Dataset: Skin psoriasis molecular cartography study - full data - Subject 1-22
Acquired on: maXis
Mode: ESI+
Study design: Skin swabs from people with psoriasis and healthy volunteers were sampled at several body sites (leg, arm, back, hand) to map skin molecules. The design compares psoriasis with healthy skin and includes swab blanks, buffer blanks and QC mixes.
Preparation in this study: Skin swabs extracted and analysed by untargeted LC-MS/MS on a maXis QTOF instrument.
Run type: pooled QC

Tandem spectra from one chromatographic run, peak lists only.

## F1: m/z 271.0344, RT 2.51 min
92.0507  166; 108.0463  186; 120.0494  126; 156.0139  999; 171.1050  138

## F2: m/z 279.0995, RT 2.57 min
92.0482  169; 108.0463  108; 124.0892  205; 156.0105  103; 157.0059  138; 186.0340  205; 187.0382  94; 200.0367  101; 204.0441  999; 215.1241  87

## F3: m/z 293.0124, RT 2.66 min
291.1552  23; 293.0125  999

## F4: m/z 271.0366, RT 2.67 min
92.0508  142; 108.0430  92; 156.0110  999; 157.0159  31

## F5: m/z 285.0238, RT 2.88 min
92.0490  75; 108.0441  99; 156.0122  710; 157.0116  35; 184.0748  34; 195.0730  35; 219.0506  37; 229.0043  35; 244.9972  37; 285.0216  999

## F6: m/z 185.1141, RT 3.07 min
117.9689  112; 140.0713  112; 163.1146  155; 179.9866  95; 181.1283  95; 185.1143  999

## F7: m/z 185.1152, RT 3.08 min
125.0337  87; 127.0945  104; 145.1087  96; 163.1152  296; 181.1200  166; 185.1164  999

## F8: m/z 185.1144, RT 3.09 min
99.0616  78; 163.1154  65; 177.7846  42; 185.1155  999

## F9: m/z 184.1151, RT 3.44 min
115.0648  162; 123.0439  164; 143.0917  108; 159.9691  110; 161.1024  401; 162.1017  95; 163.1162  262; 178.9653  85; 184.1151  999

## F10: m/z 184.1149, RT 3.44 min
112.0406  77; 113.9636  111; 141.9681  107; 159.9732  92; 161.0994  370; 162.0986  95; 163.1201  195; 179.1114  130; 181.1271  37; 184.1122  999

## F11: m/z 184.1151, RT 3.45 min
113.0301  114; 144.0977  153; 159.9640  76; 161.0955  325; 163.1133  128; 170.0506  121; 179.1090  55; 181.1197  91; 184.1153  999

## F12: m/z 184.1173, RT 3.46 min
79.0227  106; 81.0684  105; 141.9573  81; 160.9715  116; 161.0972  119; 163.1010  61; 163.1153  75; 179.1079  224; 180.9431  105; 184.1145  999

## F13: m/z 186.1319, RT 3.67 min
120.0518  126; 125.0324  100; 127.0913  216; 146.9605  136; 163.1136  471; 164.1125  228; 170.0509  162; 177.0192  148; 181.1273  128; 186.1307  999

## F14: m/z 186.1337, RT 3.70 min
125.0301  76; 129.0950  72; 145.1093  167; 162.0137  113; 163.1172  999; 164.1202  175; 169.0175  83; 181.1298  360; 181.9581  88; 186.1315  473

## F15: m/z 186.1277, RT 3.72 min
95.0144  135; 125.0306  110; 127.0970  228; 128.0943  79; 143.0892  88; 145.0996  104; 163.1140  582; 164.1176  91; 181.1266  394; 186.1305  999

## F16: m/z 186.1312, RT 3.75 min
107.0535  107; 124.0866  117; 125.0323  87; 153.9587  79; 163.1159  999; 164.1108  165; 169.0862  79; 169.1272  117; 181.1225  104; 186.1303  614

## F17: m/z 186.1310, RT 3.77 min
115.0544  135; 121.0661  174; 127.0929  223; 159.0108  187; 163.1152  924; 164.1145  106; 169.0820  145; 181.1303  586; 182.1333  86; 186.1311  999

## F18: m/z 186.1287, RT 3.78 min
99.0646  146; 127.0975  109; 145.1017  425; 146.9625  111; 163.1139  931; 164.1196  134; 180.0124  88; 181.1213  471; 181.9610  165; 186.1312  999

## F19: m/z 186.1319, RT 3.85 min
99.0623  114; 127.0941  175; 145.1065  278; 161.0477  87; 163.1154  987; 163.9402  128; 164.1164  144; 181.1227  268; 182.1343  140; 186.1302  999

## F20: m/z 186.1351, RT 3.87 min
89.0443  87; 102.0369  104; 127.0960  73; 128.0988  104; 145.1076  243; 152.9009  73; 163.1147  999; 181.1248  711; 182.1249  79; 186.1312  564

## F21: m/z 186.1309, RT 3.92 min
107.0534  135; 127.0899  84; 145.1028  73; 163.1138  999; 163.9445  60; 164.1120  165; 169.9734  69; 181.1243  215; 182.1283  122; 186.1305  966

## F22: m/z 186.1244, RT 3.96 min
113.0760  62; 143.0024  41; 154.0569  65; 163.1152  999; 164.1124  121; 177.0107  78; 181.1245  133

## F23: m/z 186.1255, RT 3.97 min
79.0210  71; 125.0304  149; 127.0939  168; 145.1047  155; 153.0595  61; 163.1136  999; 164.1188  321; 167.1084  78; 169.1197  63; 181.1244  197

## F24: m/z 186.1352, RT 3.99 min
95.0159  137; 97.0660  66; 118.9677  73; 123.1140  93; 145.1037  124; 163.1146  999; 164.1165  195; 181.1240  376; 181.9505  69; 186.1323  989

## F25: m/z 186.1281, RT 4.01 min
127.0943  103; 145.1023  239; 163.1153  837; 164.1133  80; 164.1464  60; 167.1373  115; 175.0060  70; 181.1268  374; 182.1265  53; 186.1309  999

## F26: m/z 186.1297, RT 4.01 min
117.0753  114; 127.0964  209; 145.1047  135; 146.1103  78; 162.0063  88; 163.1150  999; 164.1221  68; 181.1236  337; 182.1288  145; 186.1310  754

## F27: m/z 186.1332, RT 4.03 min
95.0188  45; 127.0933  82; 128.0971  75; 143.0823  39; 145.1051  45; 163.1161  999; 164.1122  113; 181.1288  125; 182.1256  62; 186.1304  455

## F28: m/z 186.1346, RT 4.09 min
115.0559  86; 121.0675  105; 139.1147  57; 145.0993  92; 163.1133  999; 164.9117  67; 165.1166  73; 177.0159  62; 181.1282  300; 182.1265  134

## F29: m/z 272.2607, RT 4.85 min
95.0131  271; 115.0758  130; 187.0000  71; 220.0213  136; 226.0927  120; 243.1604  173; 254.2464  709; 255.2108  176; 255.2506  311; 272.2575  999

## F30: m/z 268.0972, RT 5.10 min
137.0530  6; 154.0629  5; 156.0841  7; 184.1135  140; 185.1112  31; 212.1063  126; 213.1128  30; 221.7638  8; 240.1015  6; 268.0973  999

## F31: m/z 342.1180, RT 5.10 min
212.1120  183; 231.9818  129; 268.0992  999; 286.1033  127; 296.9207  122; 298.0689  241; 302.0800  149; 319.0930  192; 328.0998  214; 333.1093  154

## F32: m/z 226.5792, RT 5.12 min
97.9903  923; 181.0444  696; 188.0885  424; 191.0567  908; 212.1106  999

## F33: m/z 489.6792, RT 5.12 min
268.0965  999; 269.0997  212; 280.0640  308; 298.0744  192; 316.0843  299; 328.1037  93; 333.1157  150; 334.0947  273; 342.1190  365; 489.6781  451

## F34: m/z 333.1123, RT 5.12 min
184.1134  201; 212.1065  94; 268.0969  999; 269.1017  194; 280.0650  190; 286.1080  164; 298.0734  171; 316.0879  318; 317.0895  97; 333.1144  89

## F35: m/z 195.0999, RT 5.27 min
95.0882  98; 149.0680  83; 151.0090  152; 167.0714  497; 168.0684  26; 195.1035  999

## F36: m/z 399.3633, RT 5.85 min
152.0162  42; 194.9691  42; 296.2984  999; 297.3011  267; 298.3053  46; 314.9461  37; 332.9222  40; 339.2779  46; 358.9341  33; 399.3651  161

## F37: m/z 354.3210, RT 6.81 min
77.0061  106; 118.0732  181; 147.0862  208; 226.2069  94; 313.3005  175; 314.2914  252; 331.3004  999; 349.3161  166; 350.3083  104; 354.3213  920

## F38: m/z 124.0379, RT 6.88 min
124.0343  326; 124.0862  999; 124.1654  43

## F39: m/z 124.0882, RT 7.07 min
124.0386  522; 124.0862  999; 124.2149  26

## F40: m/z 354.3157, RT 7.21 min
99.0623  107; 131.0921  122; 211.0433  112; 313.2945  120; 331.3061  974; 332.3097  437; 333.2990  172; 349.3095  263; 352.2519  143; 354.3174  999

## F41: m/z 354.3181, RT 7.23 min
113.0804  128; 131.0900  153; 313.2901  519; 314.3099  138; 331.3034  996; 332.3117  227; 333.3039  171; 349.3138  124; 350.3122  115; 354.3196  999

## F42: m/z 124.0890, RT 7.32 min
107.0604  97; 124.0879  999

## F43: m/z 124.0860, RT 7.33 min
124.0368  131; 124.0861  999; 124.5665  20

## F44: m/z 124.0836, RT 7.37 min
123.0900  142; 124.0355  179; 124.0879  999

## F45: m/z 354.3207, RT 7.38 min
95.0185  80; 117.0739  94; 251.2893  114; 277.1390  67; 313.2930  152; 315.2918  74; 331.3027  999; 332.3020  195; 352.1728  78; 354.3189  818

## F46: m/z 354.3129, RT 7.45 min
77.0033  130; 115.0557  152; 125.1310  190; 235.2437  170; 247.2035  159; 313.2962  203; 314.3022  132; 331.3012  999; 332.3029  742; 333.2953  163

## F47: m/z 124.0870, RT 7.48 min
123.0959  115; 124.0394  167; 124.0871  999

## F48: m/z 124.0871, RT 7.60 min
115.9644  47; 124.0859  999

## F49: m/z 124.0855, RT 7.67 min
89.1358  53; 124.0876  999

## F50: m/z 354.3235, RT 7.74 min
77.0053  67; 97.0953  62; 131.0855  62; 195.2121  74; 313.2896  269; 314.2899  110; 331.3042  999; 332.3065  131; 349.3163  103; 354.3187  696

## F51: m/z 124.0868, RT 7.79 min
123.0813  34; 124.0356  118; 124.0872  999; 124.5718  11

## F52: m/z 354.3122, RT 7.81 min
95.0171  103; 99.0617  93; 115.0548  57; 131.0878  52; 293.2670  49; 313.2944  183; 314.2958  78; 331.3038  999; 332.3068  337; 349.3113  49

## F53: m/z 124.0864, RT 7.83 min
117.9707  15; 124.0863  999

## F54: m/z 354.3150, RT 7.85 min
99.0613  67; 107.0512  52; 117.0745  59; 147.0854  54; 227.1619  50; 313.2941  130; 331.3029  999; 332.3027  262; 349.3163  97; 354.3171  744

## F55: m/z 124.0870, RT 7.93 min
95.0901  21; 124.0870  999

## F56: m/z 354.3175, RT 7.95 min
95.0145  76; 131.0911  56; 147.0809  116; 201.1656  64; 313.2954  307; 314.2929  54; 331.3027  966; 332.3036  313; 349.3083  64; 354.3199  999

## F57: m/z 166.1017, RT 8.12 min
83.0620  157; 124.0864  999; 141.0910  346

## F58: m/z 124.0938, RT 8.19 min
123.9685  21; 124.0375  200; 124.0866  999

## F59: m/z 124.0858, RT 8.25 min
116.9803  17; 124.0867  999

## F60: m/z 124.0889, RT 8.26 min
83.0602  16; 84.9428  20; 107.0636  15; 124.0863  999

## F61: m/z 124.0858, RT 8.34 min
123.0906  69; 123.1106  13; 124.0351  107; 124.0866  999

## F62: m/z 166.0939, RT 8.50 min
83.0590  342; 124.0872  999; 148.0837  271

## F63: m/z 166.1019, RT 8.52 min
103.0729  314; 107.0558  431; 120.0803  196; 124.0858  999; 151.0185  138

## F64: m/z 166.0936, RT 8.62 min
83.0587  248; 124.0883  999; 125.0911  238; 151.0058  297

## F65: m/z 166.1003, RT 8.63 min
120.9761  71; 124.0866  490; 125.0769  68; 148.0860  100; 162.0025  65; 166.0983  999

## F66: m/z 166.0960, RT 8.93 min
124.0849  358; 125.0723  114; 148.0842  106; 166.0998  999

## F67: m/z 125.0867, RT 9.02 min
107.0609  45; 125.0864  999

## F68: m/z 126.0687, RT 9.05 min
125.0836  946; 126.0694  999; 126.0921  385; 126.2067  40; 126.2627  74

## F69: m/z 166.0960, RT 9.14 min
124.0866  156; 125.0882  30; 166.0985  999

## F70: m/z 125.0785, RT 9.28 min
84.0419  540; 118.9749  999

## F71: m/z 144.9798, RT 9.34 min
103.0519  125; 104.0434  230; 121.9659  444; 144.9828  999

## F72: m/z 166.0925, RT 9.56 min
85.0455  188; 108.0083  171; 120.0842  174; 124.0866  999; 125.0861  176; 125.1125  48

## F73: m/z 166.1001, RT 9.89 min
124.0863  88; 125.0743  35; 148.0878  20; 166.0969  999

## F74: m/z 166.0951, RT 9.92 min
124.0851  151; 125.0832  64; 166.0972  999
